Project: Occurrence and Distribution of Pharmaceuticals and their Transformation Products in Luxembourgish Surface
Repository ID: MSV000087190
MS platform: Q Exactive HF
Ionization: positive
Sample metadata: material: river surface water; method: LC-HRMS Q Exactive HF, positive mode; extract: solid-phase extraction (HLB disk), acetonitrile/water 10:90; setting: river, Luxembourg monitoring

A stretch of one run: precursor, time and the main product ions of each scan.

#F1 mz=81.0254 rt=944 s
strong (>30%): 63.0066 65.9937
medium (5-30%): 64.0145
weak (<5%): 64.9859

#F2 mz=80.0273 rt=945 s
strong (>30%): 63.9979 80.0246
medium (5-30%): 62.0103 62.0141 63.0220 64.9974 65.0012
weak (<5%): 53.0388 62.9901 63.0181

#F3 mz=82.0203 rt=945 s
strong (>30%): 65.9937 82.0205
medium (5-30%): 64.0100 66.9971
weak (<5%): 62.0142 64.9859 65.0178 80.0577

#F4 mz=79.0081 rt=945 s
strong (>30%): 61.0108 63.9979
medium (5-30%): 62.0187
weak (<5%): 62.9901

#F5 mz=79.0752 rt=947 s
strong (>30%): 61.0108 63.9979
medium (5-30%): 62.0186
weak (<5%): 62.9901

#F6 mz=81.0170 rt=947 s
strong (>30%): 65.9937 81.0171
medium (5-30%): 63.0066 64.0144
weak (<5%): 64.9859

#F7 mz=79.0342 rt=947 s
strong (>30%): 61.0108 63.9979
medium (5-30%): 62.0186
weak (<5%): 62.9901

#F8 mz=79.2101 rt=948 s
strong (>30%): 61.0108 63.9979
medium (5-30%): 62.0187
weak (<5%): 62.9901

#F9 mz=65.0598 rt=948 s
strong (>30%): 52.8712 53.6047

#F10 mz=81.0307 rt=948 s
strong (>30%): 63.0066 65.9937
medium (5-30%): 64.0144
weak (<5%): 64.9859

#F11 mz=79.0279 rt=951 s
strong (>30%): 61.0108 63.9979
medium (5-30%): 62.0187
weak (<5%): 62.9901

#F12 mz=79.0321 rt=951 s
strong (>30%): 61.0108 63.9979
medium (5-30%): 62.0186
weak (<5%): 62.9901

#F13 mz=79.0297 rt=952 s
strong (>30%): 61.0108 63.9979
medium (5-30%): 62.0187
weak (<5%): 62.9901

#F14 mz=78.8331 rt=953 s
strong (>30%): 61.0109 63.9979
medium (5-30%): 62.0187
weak (<5%): 62.9901

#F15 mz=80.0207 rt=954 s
strong (>30%): 63.9979 80.0215 80.0247
medium (5-30%): 62.0103 62.0142 63.0220 64.9974 65.0012
weak (<5%): 53.0389 62.9901 63.0181

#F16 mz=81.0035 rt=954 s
strong (>30%): 63.0066 65.9937
medium (5-30%): 64.0144
weak (<5%): 64.9859

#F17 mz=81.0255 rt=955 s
strong (>30%): 63.0066 65.9937
medium (5-30%): 64.0145
weak (<5%): 64.9859

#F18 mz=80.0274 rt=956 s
strong (>30%): 63.9979 65.0012 80.0246
medium (5-30%): 62.0103 62.0142 64.9974
weak (<5%): 53.0388 62.9901 63.0181 63.0220

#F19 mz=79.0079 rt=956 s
strong (>30%): 61.0108 63.9979
medium (5-30%): 62.0187
weak (<5%): 62.9901

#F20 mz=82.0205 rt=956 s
strong (>30%): 65.9937 82.0205
medium (5-30%): 64.0100 66.9971
weak (<5%): 64.9859 65.0178 80.0577

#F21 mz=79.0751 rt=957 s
strong (>30%): 61.0108 63.9979
medium (5-30%): 62.0186
weak (<5%): 62.9901

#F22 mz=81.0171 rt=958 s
strong (>30%): 65.9937 81.0171
medium (5-30%): 63.0066 64.0144
weak (<5%): 64.9859

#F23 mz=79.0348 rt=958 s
strong (>30%): 61.0108 63.9979
medium (5-30%): 62.0186
weak (<5%): 62.9901

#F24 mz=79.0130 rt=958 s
strong (>30%): 61.0108 63.9979
medium (5-30%): 62.0186
weak (<5%): 62.9901

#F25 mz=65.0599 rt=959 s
strong (>30%): 51.5793 52.5504 53.7789 54.0292 56.7673

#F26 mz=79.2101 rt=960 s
strong (>30%): 61.0108 63.9979
medium (5-30%): 62.0187
weak (<5%): 62.9901

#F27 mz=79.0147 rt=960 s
strong (>30%): 61.0108 63.9979
medium (5-30%): 62.0187
weak (<5%): 62.9901

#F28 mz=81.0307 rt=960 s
strong (>30%): 63.0066 65.9937
medium (5-30%): 64.0144
weak (<5%): 64.9859

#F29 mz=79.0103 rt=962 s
strong (>30%): 61.0108 63.9979
medium (5-30%): 62.0187
weak (<5%): 62.9901

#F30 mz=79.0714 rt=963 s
strong (>30%): 61.0109 63.9979
medium (5-30%): 62.0187
weak (<5%): 62.9901
